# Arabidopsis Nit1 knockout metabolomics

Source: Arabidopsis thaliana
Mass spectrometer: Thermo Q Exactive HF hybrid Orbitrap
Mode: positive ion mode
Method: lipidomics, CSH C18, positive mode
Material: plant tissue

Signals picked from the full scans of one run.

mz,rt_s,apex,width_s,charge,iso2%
613.572,734,1.6e6,2,1,-
211.194,734,1.4e6,37,-,-
682.639,734,7.6e5,2,-,-
1003.920,734,5.8e5,1,-,-
627.572,734,5.0e5,3,1,-
131.163,735,4.1e6,7,-,-
948.949,735,1.4e6,2,1,20
1079.027,735,2.5e6,2,1,40
214.102,735,1.6e6,19,-,-
1014.995,735,9.1e5,2,1,-
149.030,735,5.2e5,15,-,-
988.981,736,1.2e6,2,1,38
397.384,736,7.1e5,3,1,-
216.095,736,1.1e6,159,-,-
1119.057,736,5.9e5,2,1,35
1026.996,737,3.5e6,2,1,55
850.619,737,2.2e6,2,-,-
492.405,737,1.4e6,37,-,-
149.016,737,5.6e5,12,-,-
213.191,737,5.3e5,31,-,-
1093.043,737,5.2e5,2,1,-
698.661,737,5.6e5,3,1,-
681.635,738,1.5e6,3,1,-
976.980,738,1.1e6,1,1,-
1134.078,738,6.0e5,2,-,-
627.572,738,2.0e6,2,1,-
1107.058,738,2.0e6,2,1,32
749.697,738,5.3e5,2,1,-
1017.013,739,5.3e5,2,-,-
367.336,739,1.5e6,2,1,-
1055.026,740,1.0e6,2,1,45
131.163,741,4.4e6,9,-,-
1135.090,741,2.3e6,2,1,37
1005.011,741,1.5e6,2,1,-
163.133,741,2.0e6,198,-,-
130.161,741,8.1e5,21,-,-
1027.980,742,4.2e6,2,1,33
659.635,742,3.6e6,2,1,-
1049.962,742,3.3e6,2,1,26
1116.087,742,1.7e6,2,-,-
1115.085,742,1.4e6,2,-,-
225.210,742,1.1e6,37,-,-
243.211,742,5.4e5,2,-,-
1083.058,742,5.4e5,2,1,-
1123.089,743,3.8e6,2,1,38
1163.121,743,2.1e6,2,1,41
1033.043,744,1.3e6,2,1,33
380.280,744,2.0e6,34,1,-
479.393,744,1.7e6,38,1,-
1137.105,744,6.9e5,2,1,-
1178.139,744,5.3e5,2,-,-
131.163,744,4.4e6,13,-,-
1151.121,745,2.8e6,2,1,39
1191.152,745,1.2e6,2,-,-
130.162,745,6.8e5,2,-,-
1061.074,746,5.5e5,2,1,-
961.838,746,5.9e5,4,1,18
159.011,747,1.7e6,19,1,-
352.249,747,1.0e6,31,1,-
338.342,747,7.0e5,34,-,-
532.440,747,6.5e5,31,1,-
209.081,747,4.1e6,6,1,-
191.071,747,3.3e6,6,1,-
857.739,747,1.4e6,3,1,24
167.034,747,1.3e6,7,1,-
1179.152,747,9.4e5,2,1,-
121.029,747,8.2e5,19,-,-
338.233,747,7.4e5,34,-,-
151.028,747,5.3e5,20,-,-
1029.901,748,6.5e5,3,1,33
160.023,749,7.1e5,51,-,-
219.048,751,9.6e5,62,-,-
214.106,751,6.5e5,10,-,-
279.141,752,9.4e5,43,-,-
149.031,752,5.0e5,4,-,-
265.144,753,6.6e5,10,-,-
130.162,756,7.9e5,4,-,-
435.322,756,5.6e5,12,-,-
212.075,757,5.2e5,35,-,-
132.138,757,1.0e6,51,-,-
279.178,757,8.0e5,43,-,-
279.174,758,9.4e5,6,-,-
277.911,759,5.5e5,13,-,-
144.175,760,1.2e6,58,-,-
413.267,760,5.2e6,12,1,-
236.072,760,3.8e6,15,1,-
323.197,760,1.3e6,22,-,-
579.294,760,6.0e5,3,1,-
131.163,761,4.4e6,8,-,-
129.102,761,7.6e5,25,-,-
216.923,762,2.7e6,3,-,-
156.113,762,2.0e6,16,1,-
218.920,762,1.0e6,3,-,-
410.857,762,5.1e5,2,-,-
247.167,762,2.8e6,3,1,-
430.914,762,2.3e6,2,-,-
317.116,762,2.2e6,2,1,4
294.940,762,1.4e6,2,-,-
420.886,762,1.2e6,2,-,-
352.898,762,1.2e6,2,-,-
